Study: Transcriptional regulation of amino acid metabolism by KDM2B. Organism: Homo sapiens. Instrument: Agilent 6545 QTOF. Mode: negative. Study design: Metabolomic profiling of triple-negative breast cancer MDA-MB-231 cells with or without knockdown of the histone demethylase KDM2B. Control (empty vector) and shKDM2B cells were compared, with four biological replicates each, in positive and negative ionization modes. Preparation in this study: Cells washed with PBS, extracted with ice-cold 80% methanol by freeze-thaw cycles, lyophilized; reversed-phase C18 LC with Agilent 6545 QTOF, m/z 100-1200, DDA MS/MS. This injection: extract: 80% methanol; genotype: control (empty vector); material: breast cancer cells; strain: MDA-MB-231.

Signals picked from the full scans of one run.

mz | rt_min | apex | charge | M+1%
188.997 | 8.32 | 5.1e4 | - | -
144.044 | 8.32 | 4.9e4 | - | -
179.014 | 8.32 | 3.9e4 | - | -
323.070 | 8.36 | 5.2e4 | - | -
223.024 | 8.37 | 1.8e5 | 1 | 13
159.007 | 8.37 | 1.1e5 | - | -
174.023 | 8.37 | 8.9e4 | - | -
610.322 | 8.38 | 3.6e4 | 1 | 25
203.020 | 8.41 | 1.2e5 | - | -
400.119 | 8.42 | 8.7e4 | - | -
909.937 | 8.42 | 5.0e4 | 2 | 70
273.135 | 8.43 | 8.2e4 | - | -
158.978 | 8.44 | 1.2e5 | - | -
257.103 | 8.45 | 1.2e5 | 1 | 14
302.991 | 8.45 | 3.5e4 | - | -
780.887 | 8.46 | 5.0e4 | 2 | 96
458.106 | 8.47 | 1.1e5 | 1 | 24
342.240 | 8.47 | 5.9e4 | 1 | 19
1007.079 | 8.47 | 3.6e4 | 2 | 61
238.085 | 8.47 | 3.6e4 | - | -
264.088 | 8.49 | 1.7e5 | - | -
776.812 | 8.49 | 4.2e4 | 2 | 91
158.978 | 8.52 | 1.2e5 | - | -
131.012 | 8.53 | 7.4e4 | - | -
159.007 | 8.54 | 1.2e5 | - | -
321.018 | 8.54 | 4.9e4 | - | -
393.192 | 8.57 | 5.5e4 | 1 | 20
164.926 | 8.58 | 9.5e4 | - | -
330.203 | 8.59 | 4.2e4 | - | -
133.030 | 8.59 | 3.6e4 | - | -
371.230 | 8.59 | 3.6e4 | - | -
267.010 | 8.60 | 5.3e4 | - | -
236.999 | 8.60 | 4.4e4 | - | -
321.057 | 8.61 | 5.0e4 | - | -
359.171 | 8.61 | 4.5e4 | 1 | 18
469.268 | 8.62 | 3.0e5 | 1 | 23
93.006 | 8.62 | 6.7e4 | - | -
392.183 | 8.63 | 6.1e4 | - | -
201.022 | 8.63 | 5.6e4 | - | -
792.877 | 8.64 | 1.0e5 | 2 | 111
202.038 | 8.64 | 7.4e4 | - | -
244.985 | 8.65 | 1.9e5 | - | -
527.253 | 8.65 | 6.9e4 | 1 | 29
355.065 | 8.66 | 1.0e5 | 1 | 18
127.075 | 8.67 | 1.6e5 | - | -
347.135 | 8.67 | 1.3e5 | - | -
348.193 | 8.69 | 3.2e5 | 1 | 19
223.019 | 8.71 | 1.3e5 | 1 | 8
342.240 | 8.73 | 2.2e5 | 1 | 21
759.182 | 8.73 | 1.5e5 | 1 | 36
379.087 | 8.73 | 7.7e4 | 2 | 35
700.299 | 8.73 | 3.7e4 | 1 | 37
314.209 | 8.75 | 7.1e4 | - | -
407.207 | 8.75 | 6.6e4 | 1 | 15
333.018 | 8.75 | 6.2e4 | - | -
267.051 | 8.76 | 1.4e5 | 1 | 13
92.994 | 8.76 | 7.1e4 | - | -
658.786 | 8.76 | 6.5e4 | 2 | 70
281.005 | 8.76 | 3.7e4 | - | -
257.103 | 8.77 | 1.3e5 | 1 | 14
347.135 | 8.78 | 2.1e5 | 1 | 18
497.240 | 8.78 | 5.6e4 | 1 | 40
224.918 | 8.80 | 1.5e5 | - | -
986.965 | 8.80 | 1.1e5 | 2 | 111
330.203 | 8.80 | 5.1e4 | - | -
180.988 | 8.81 | 1.1e5 | - | -
93.007 | 8.85 | 7.1e4 | - | -
372.214 | 8.85 | 4.7e4 | - | -
270.117 | 8.85 | 4.2e4 | - | -
159.007 | 8.87 | 1.3e5 | - | -
173.045 | 8.87 | 7.8e4 | - | -
674.353 | 8.87 | 6.4e4 | 1 | 38
364.188 | 8.89 | 2.7e5 | 1 | 18
566.311 | 8.89 | 1.3e5 | 1 | 36
274.061 | 8.89 | 3.9e4 | - | -
458.106 | 8.91 | 1.6e5 | 1 | 22
721.298 | 8.91 | 5.7e4 | 1 | 45
158.978 | 8.92 | 1.4e5 | - | -
281.046 | 8.92 | 4.0e4 | - | -
724.899 | 8.93 | 5.4e4 | 2 | 82
122.032 | 8.93 | 4.0e4 | - | -
171.065 | 8.95 | 5.3e4 | - | -
235.023 | 8.96 | 4.9e4 | - | -
229.108 | 8.96 | 1.3e5 | - | -
188.997 | 8.96 | 5.5e4 | - | -
222.077 | 8.96 | 4.0e4 | - | -
374.212 | 8.97 | 2.8e5 | 1 | 19
274.112 | 8.99 | 7.0e4 | - | -
256.155 | 8.99 | 5.7e4 | - | -
313.032 | 8.99 | 3.6e4 | - | -
662.333 | 9.00 | 8.4e4 | 2 | 49
479.197 | 9.01 | 5.9e4 | - | -
264.037 | 9.03 | 5.5e4 | - | -
137.023 | 9.04 | 1.9e5 | - | -
257.005 | 9.05 | 6.4e4 | - | -
130.991 | 9.06 | 9.8e4 | - | -
192.989 | 9.06 | 1.2e5 | - | -
315.145 | 9.07 | 8.4e4 | - | -
697.345 | 9.09 | 1.2e5 | 2 | 84
231.006 | 9.09 | 9.3e4 | - | -
379.097 | 9.09 | 9.2e4 | 1 | 23
173.081 | 9.09 | 9.0e4 | - | -
534.293 | 9.09 | 8.2e4 | 1 | 36
712.311 | 9.12 | 1.8e5 | 2 | 75
336.994 | 9.14 | 4.3e4 | - | -
176.997 | 9.15 | 1.5e5 | - | -
247.000 | 9.16 | 2.5e5 | - | -
616.242 | 9.16 | 4.2e4 | 2 | 62
560.234 | 9.17 | 3.0e5 | 2 | 61
342.240 | 9.17 | 2.0e5 | 1 | 19
231.087 | 9.17 | 1.1e5 | - | -
387.010 | 9.17 | 4.3e4 | - | -
289.129 | 9.18 | 4.7e4 | - | -
478.244 | 9.21 | 8.1e4 | 1 | 23
349.177 | 9.21 | 5.4e4 | 1 | 19
353.024 | 9.21 | 4.6e4 | - | -
1078.046 | 9.22 | 9.8e4 | 2 | 132
513.156 | 9.22 | 9.4e4 | 1 | 26
173.081 | 9.25 | 1.3e5 | - | -
256.155 | 9.25 | 5.1e4 | - | -
190.038 | 9.25 | 3.9e4 | - | -
313.032 | 9.25 | 3.5e4 | - | -
237.035 | 9.25 | 7.0e4 | - | -
934.148 | 9.25 | 4.2e4 | 3 | 170
192.048 | 9.25 | 3.9e4 | - | -
795.318 | 9.27 | 4.3e4 | 2 | 70
1116.055 | 9.27 | 4.3e4 | 2 | 112
759.182 | 9.28 | 2.7e5 | 1 | 36
286.996 | 9.28 | 1.0e5 | - | -
297.036 | 9.28 | 3.8e4 | - | -
259.118 | 9.29 | 4.9e4 | - | -
601.299 | 9.30 | 6.4e4 | 1 | 30
283.021 | 9.30 | 5.3e4 | - | -
443.197 | 9.30 | 4.4e4 | 1 | 26
281.006 | 9.31 | 4.0e4 | - | -
293.007 | 9.33 | 1.1e5 | - | -
351.009 | 9.33 | 9.5e4 | - | -
276.992 | 9.36 | 3.3e5 | - | -
419.017 | 9.36 | 3.6e4 | - | -
513.156 | 9.37 | 1.2e5 | 1 | 29
258.171 | 9.38 | 7.8e4 | - | -
243.124 | 9.38 | 7.0e4 | - | -
387.078 | 9.40 | 7.7e4 | - | -
269.006 | 9.40 | 7.1e4 | - | -
754.852 | 9.40 | 5.7e4 | 2 | 97
353.117 | 9.40 | 5.3e4 | 1 | 19
375.100 | 9.40 | 3.8e4 | - | -
297.135 | 9.40 | 4.4e4 | 1 | 22
419.090 | 9.40 | 4.3e4 | - | -
230.138 | 9.40 | 4.2e4 | - | -
283.021 | 9.41 | 6.2e4 | - | -
479.160 | 9.42 | 6.3e4 | 1 | 30
265.032 | 9.42 | 5.7e4 | - | -
244.155 | 9.42 | 3.6e4 | - | -
206.988 | 9.43 | 8.3e4 | - | -
447.262 | 9.43 | 3.6e4 | 1 | 29
400.164 | 9.44 | 4.4e4 | - | -
521.262 | 9.44 | 3.8e4 | 1 | 31
200.128 | 9.47 | 1.3e5 | - | -
315.145 | 9.47 | 5.8e4 | 1 | 22
191.034 | 9.47 | 5.1e4 | - | -
1051.528 | 9.48 | 1.7e5 | 2 | 109
92.994 | 9.49 | 7.9e4 | - | -
189.018 | 9.49 | 4.7e4 | - | -
406.198 | 9.51 | 7.8e4 | 1 | 22
289.012 | 9.51 | 7.8e4 | - | -
228.990 | 9.52 | 1.6e5 | - | -
343.089 | 9.52 | 1.6e5 | 1 | 19
609.260 | 9.53 | 2.7e5 | 2 | 61
375.100 | 9.53 | 7.1e4 | - | -
596.268 | 9.54 | 3.7e4 | 2 | 53
265.010 | 9.55 | 5.3e4 | - | -
130.991 | 9.56 | 9.6e4 | - | -
258.171 | 9.56 | 7.4e4 | - | -
229.134 | 9.57 | 3.0e5 | 1 | 15
379.097 | 9.57 | 2.1e5 | 1 | 17
144.991 | 9.57 | 1.3e5 | - | -
373.084 | 9.57 | 1.1e5 | 1 | 16
387.078 | 9.57 | 9.7e4 | 1 | 21
513.156 | 9.57 | 7.5e4 | - | -
1160.606 | 9.57 | 4.8e4 | 2 | 131
281.045 | 9.58 | 4.1e4 | - | -
271.119 | 9.59 | 4.3e4 | - | -
495.229 | 9.59 | 3.6e4 | - | -
283.001 | 9.61 | 6.0e4 | - | -
285.016 | 9.62 | 5.5e4 | - | -
343.140 | 9.62 | 4.9e4 | - | -
866.356 | 9.68 | 5.5e4 | 2 | 112
294.982 | 9.68 | 4.4e4 | - | -
438.135 | 9.68 | 3.9e4 | 1 | 21
243.124 | 9.71 | 1.4e5 | 1 | 15
257.140 | 9.71 | 7.0e4 | 1 | 17
285.001 | 9.71 | 4.8e4 | - | -
142.990 | 9.71 | 4.1e4 | - | -
513.249 | 9.72 | 3.7e4 | 1 | 31
477.273 | 9.73 | 3.3e5 | 1 | 29
283.021 | 9.73 | 6.5e4 | - | -
241.011 | 9.75 | 2.8e5 | - | -
356.255 | 9.75 | 4.2e4 | 1 | 23
641.329 | 9.75 | 3.9e4 | 2 | 68
334.998 | 9.76 | 6.6e4 | - | -
188.997 | 9.76 | 4.4e4 | - | -
909.454 | 9.77 | 5.0e4 | 2 | 73
875.482 | 9.77 | 4.9e4 | 2 | 71
891.465 | 9.78 | 1.8e5 | 2 | 84
914.467 | 9.78 | 1.1e5 | 2 | 89
563.729 | 9.78 | 5.0e4 | 2 | 70
379.003 | 9.78 | 3.8e4 | - | -
256.155 | 9.79 | 7.9e4 | - | -
285.016 | 9.79 | 5.2e4 | - | -
408.124 | 9.79 | 4.5e4 | - | -
299.016 | 9.81 | 6.4e4 | - | -
154.992 | 9.81 | 3.8e4 | - | -
180.899 | 9.82 | 6.9e4 | - | -
231.050 | 9.83 | 1.1e5 | - | -
229.108 | 9.85 | 4.7e4 | - | -
359.135 | 9.86 | 4.3e4 | - | -
336.193 | 9.87 | 6.9e4 | 1 | 19
317.006 | 9.88 | 8.7e4 | - | -
269.042 | 9.88 | 5.4e4 | - | -
213.113 | 9.89 | 4.9e4 | 1 | 14
143.070 | 9.89 | 3.9e4 | - | -
553.272 | 9.90 | 3.2e5 | 1 | 26
231.123 | 9.90 | 2.0e5 | - | -
531.222 | 9.90 | 5.5e4 | 2 | 40
145.086 | 9.91 | 1.6e5 | - | -
331.022 | 9.91 | 6.5e4 | - | -
107.014 | 9.91 | 6.4e4 | - | -
1033.499 | 9.91 | 3.5e4 | 1 | 69
191.034 | 9.92 | 6.3e4 | - | -
281.006 | 9.92 | 4.9e4 | - | -
125.096 | 9.94 | 5.9e4 | - | -
355.020 | 9.95 | 1.6e5 | 1 | 13
371.060 | 9.95 | 8.7e4 | 1 | 16
766.406 | 9.95 | 5.0e4 | 2 | 81
361.151 | 9.96 | 5.5e4 | 1 | 18
379.143 | 9.96 | 4.0e4 | 1 | 22
740.404 | 9.97 | 4.3e4 | 2 | 96
265.032 | 9.98 | 5.3e4 | - | -
825.921 | 10.01 | 1.1e5 | 2 | 111
434.084 | 10.02 | 4.1e4 | - | -
421.037 | 10.03 | 2.0e5 | 1 | 23
375.030 | 10.03 | 8.0e4 | 1 | 19
245.139 | 10.03 | 4.7e4 | - | -
483.008 | 10.03 | 3.6e4 | 1 | 23
237.077 | 10.04 | 1.7e5 | - | -
324.993 | 10.06 | 6.3e4 | - | -
279.008 | 10.06 | 2.3e5 | - | -
319.002 | 10.06 | 1.4e5 | - | -
466.166 | 10.06 | 6.7e4 | 1 | 34
297.036 | 10.06 | 4.5e4 | - | -
345.038 | 10.06 | 3.9e4 | - | -
188.022 | 10.07 | 3.6e4 | - | -
188.997 | 10.09 | 4.2e4 | - | -
295.021 | 10.09 | 4.0e4 | - | -
245.002 | 10.10 | 1.3e5 | - | -
419.017 | 10.10 | 4.3e4 | - | -
191.034 | 10.11 | 6.8e4 | - | -
964.949 | 10.11 | 4.9e4 | 2 | 123
243.006 | 10.11 | 4.5e4 | - | -
605.333 | 10.11 | 4.2e4 | 1 | 38
171.102 | 10.12 | 3.3e5 | 1 | 9
377.044 | 10.12 | 3.9e4 | - | -
203.128 | 10.13 | 7.7e4 | - | -
803.841 | 10.13 | 5.6e4 | 2 | 85
259.118 | 10.13 | 5.5e4 | - | -
379.003 | 10.13 | 4.1e4 | - | -
170.986 | 10.14 | 7.0e4 | - | -
265.010 | 10.14 | 5.7e4 | - | -
257.140 | 10.15 | 9.3e4 | 1 | 19
331.022 | 10.15 | 5.9e4 | - | -
376.134 | 10.15 | 3.8e4 | - | -
476.093 | 10.16 | 1.9e5 | 1 | 23
490.088 | 10.16 | 1.6e5 | 1 | 28
301.012 | 10.16 | 1.1e5 | - | -
349.013 | 10.16 | 9.2e4 | - | -
522.100 | 10.16 | 3.9e4 | - | -
390.240 | 10.19 | 9.4e4 | 1 | 25
253.010 | 10.19 | 8.9e4 | - | -
901.438 | 10.19 | 6.2e4 | 2 | 123
387.010 | 10.19 | 4.7e4 | - | -
206.033 | 10.19 | 4.1e4 | - | -
479.167 | 10.19 | 6.9e4 | 1 | 21
255.026 | 10.21 | 1.7e5 | - | -
243.124 | 10.22 | 2.0e5 | 1 | 12
448.155 | 10.22 | 6.8e4 | 1 | 25
526.132 | 10.22 | 4.5e4 | 1 | 28
194.045 | 10.23 | 2.1e5 | - | -
461.167 | 10.23 | 5.3e4 | - | -
257.140 | 10.23 | 1.6e5 | 1 | 17
267.011 | 10.24 | 4.9e4 | - | -
173.045 | 10.26 | 8.4e4 | - | -
299.150 | 10.26 | 3.8e4 | - | -
245.103 | 10.28 | 4.2e4 | - | -
949.409 | 10.29 | 6.5e4 | 1 | 41
331.002 | 10.30 | 6.4e4 | - | -
257.005 | 10.30 | 3.8e4 | - | -
448.154 | 10.32 | 5.6e4 | - | -
297.017 | 10.32 | 4.3e4 | - | -
297.036 | 10.34 | 3.5e4 | - | -
267.091 | 10.35 | 1.3e5 | 1 | 12
268.985 | 10.36 | 1.0e5 | - | -
281.006 | 10.37 | 5.4e4 | - | -
676.848 | 10.40 | 3.7e4 | 2 | 98
331.022 | 10.42 | 6.4e4 | - | -
1172.597 | 10.42 | 4.0e4 | 2 | 111
311.015 | 10.43 | 5.4e4 | - | -
379.040 | 10.43 | 4.3e4 | - | -
245.103 | 10.46 | 1.9e5 | 1 | 14
315.028 | 10.47 | 8.9e4 | - | -
377.044 | 10.47 | 4.2e4 | - | -
201.113 | 10.48 | 9.7e4 | - | -
207.029 | 10.49 | 4.0e4 | - | -
787.413 | 10.51 | 5.1e4 | 2 | 102
188.997 | 10.51 | 4.1e4 | - | -
769.423 | 10.52 | 2.0e5 | 2 | 90
405.001 | 10.52 | 4.8e4 | - | -
792.427 | 10.52 | 3.8e4 | 2 | 99
375.166 | 10.53 | 1.8e5 | 1 | 22
429.020 | 10.53 | 3.8e4 | - | -
285.016 | 10.56 | 6.8e4 | - | -
297.017 | 10.56 | 4.3e4 | - | -
287.032 | 10.57 | 1.1e5 | - | -
281.006 | 10.58 | 5.5e4 | - | -
321.018 | 10.60 | 1.2e5 | - | -
365.024 | 10.60 | 1.1e5 | 1 | 14
367.003 | 10.60 | 1.0e5 | - | -
384.994 | 10.60 | 6.9e4 | - | -
447.012 | 10.60 | 3.9e4 | - | -
429.037 | 10.60 | 3.8e4 | - | -
258.171 | 10.61 | 9.5e4 | - | -
273.017 | 10.64 | 3.1e5 | - | -
102.955 | 10.65 | 1.3e5 | - | -
257.140 | 10.65 | 1.1e5 | - | -
447.028 | 10.65 | 3.7e4 | - | -
317.023 | 10.66 | 6.1e4 | - | -
680.318 | 10.67 | 1.2e5 | 2 | 69
185.081 | 10.67 | 6.1e4 | - | -
343.022 | 10.67 | 4.8e4 | - | -
511.133 | 10.67 | 4.0e4 | - | -
229.144 | 10.68 | 1.6e5 | - | -
191.034 | 10.68 | 8.1e4 | - | -
677.345 | 10.69 | 5.2e4 | 2 | 78
429.037 | 10.69 | 3.9e4 | - | -
880.925 | 10.70 | 6.4e4 | 2 | 105
475.183 | 10.72 | 1.1e5 | 1 | 23
526.132 | 10.73 | 6.6e4 | 1 | 28
735.866 | 10.76 | 1.5e5 | 2 | 82
477.038 | 10.76 | 5.3e4 | - | -
377.044 | 10.76 | 4.9e4 | - | -
333.019 | 10.79 | 1.4e5 | - | -
271.001 | 10.81 | 1.2e5 | - | -
229.054 | 10.81 | 1.1e5 | - | -
360.239 | 10.81 | 8.4e4 | 1 | 23
365.118 | 10.82 | 2.6e5 | 1 | 21
441.020 | 10.82 | 4.8e4 | - | -
300.992 | 10.83 | 9.6e4 | - | -
385.012 | 10.83 | 6.4e4 | - | -
716.362 | 10.84 | 5.6e4 | 1 | 41
202.019 | 10.84 | 4.9e4 | - | -
374.990 | 10.84 | 3.5e4 | - | -
222.999 | 10.87 | 1.1e5 | - | -
242.985 | 10.87 | 8.2e4 | - | -
281.006 | 10.87 | 5.6e4 | - | -
259.118 | 10.87 | 4.8e4 | - | -
459.012 | 10.87 | 4.7e4 | - | -
356.024 | 10.87 | 4.3e4 | - | -
339.008 | 10.88 | 1.7e5 | - | -
941.441 | 10.88 | 1.1e5 | 1 | 55
377.025 | 10.88 | 4.0e4 | - | -
310.002 | 10.88 | 3.9e4 | - | -
406.997 | 10.88 | 3.8e4 | - | -
321.018 | 10.89 | 1.1e5 | - | -
353.004 | 10.89 | 8.8e4 | - | -
437.008 | 10.89 | 4.1e4 | - | -
202.038 | 10.89 | 4.1e4 | - | -
246.981 | 10.92 | 1.6e5 | - | -
365.024 | 10.92 | 1.2e5 | - | -
723.430 | 10.92 | 9.2e4 | 1 | 36
292.987 | 10.92 | 7.5e4 | - | -
206.017 | 10.92 | 4.6e4 | - | -
238.994 | 10.93 | 2.1e5 | - | -
490.088 | 10.93 | 1.1e5 | - | -
254.031 | 10.93 | 9.1e4 | - | -
376.134 | 10.93 | 8.4e4 | - | -
492.084 | 10.93 | 4.9e4 | - | -
409.015 | 10.93 | 3.8e4 | - | -
476.093 | 10.94 | 3.0e5 | 1 | 20
351.009 | 10.94 | 2.0e5 | - | -
821.420 | 10.94 | 1.3e5 | 1 | 52
399.009 | 10.94 | 1.2e5 | - | -
909.229 | 10.94 | 6.2e4 | 1 | 35
508.030 | 10.94 | 5.9e4 | - | -
469.013 | 10.94 | 4.8e4 | - | -
538.064 | 10.94 | 4.5e4 | - | -
285.016 | 10.95 | 7.5e4 | - | -
310.997 | 10.97 | 1.7e5 | - | -
431.016 | 10.97 | 1.3e5 | - | -
526.166 | 10.97 | 1.0e5 | 1 | 28
343.003 | 10.97 | 7.8e4 | - | -
